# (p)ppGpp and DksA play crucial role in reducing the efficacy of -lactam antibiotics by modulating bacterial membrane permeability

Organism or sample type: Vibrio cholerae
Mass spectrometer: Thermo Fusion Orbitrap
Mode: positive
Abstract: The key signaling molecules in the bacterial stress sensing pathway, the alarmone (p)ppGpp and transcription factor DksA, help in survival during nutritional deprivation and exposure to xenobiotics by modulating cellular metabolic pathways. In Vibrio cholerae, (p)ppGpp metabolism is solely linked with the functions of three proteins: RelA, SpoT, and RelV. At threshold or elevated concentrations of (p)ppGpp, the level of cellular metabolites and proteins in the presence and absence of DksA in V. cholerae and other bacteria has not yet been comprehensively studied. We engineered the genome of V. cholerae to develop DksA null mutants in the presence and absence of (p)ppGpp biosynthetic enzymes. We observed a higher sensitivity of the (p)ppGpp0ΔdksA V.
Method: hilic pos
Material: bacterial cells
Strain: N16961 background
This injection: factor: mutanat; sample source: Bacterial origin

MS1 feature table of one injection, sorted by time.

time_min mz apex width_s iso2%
6.85 452.3219 7.5e3 28 -
6.85 444.6992 7.4e3 23 -
6.85 464.7019 6.7e3 16 -
6.85 170.0965 6.4e3 32 -
6.85 286.2378 6.3e3 16 -
6.88 121.0860 7.0e4 144 -
6.88 235.1540 2.5e4 207 -
6.88 189.0692 2.0e4 11 -
6.88 254.8365 1.3e4 16 -
6.88 324.7583 1.0e4 20 -
6.88 253.0853 9.8e3 9 -
6.88 293.1748 8.5e3 34 -
6.88 283.2245 8.4e3 30 -
6.88 113.0710 6.5e3 21 -
6.88 355.0116 5.7e3 28 -
6.88 290.2771 5.6e3 12 -
6.91 191.1026 1.0e5 9 -
6.91 135.1016 1.0e5 128 -
6.91 705.1851 7.4e4 9 -
6.91 667.2292 4.7e4 5 -
6.91 128.0707 4.2e4 9 -
6.91 139.1118 2.9e4 359 -
6.91 217.1547 2.4e4 7 -
6.91 127.1231 1.9e4 37 -
6.91 229.0585 1.9e4 7 -
6.91 360.7169 1.8e4 18 -
6.91 346.7405 1.7e4 18 -
6.91 129.1023 1.6e4 12 -
6.91 144.9275 1.4e4 16 -
6.91 322.7611 1.3e4 23 -
6.91 308.7844 1.1e4 21 -
6.91 292.7926 9.0e3 11 -
6.91 480.6759 9.0e3 23 -
6.91 306.3003 7.8e3 44 -
6.91 199.0391 6.9e3 7 -
6.91 255.2431 6.2e3 37 -
6.91 101.0962 5.4e3 34 -
6.94 140.0020 6.7e4 12 -
6.94 293.2880 3.6e4 90 -
6.94 344.7431 1.9e4 18 -
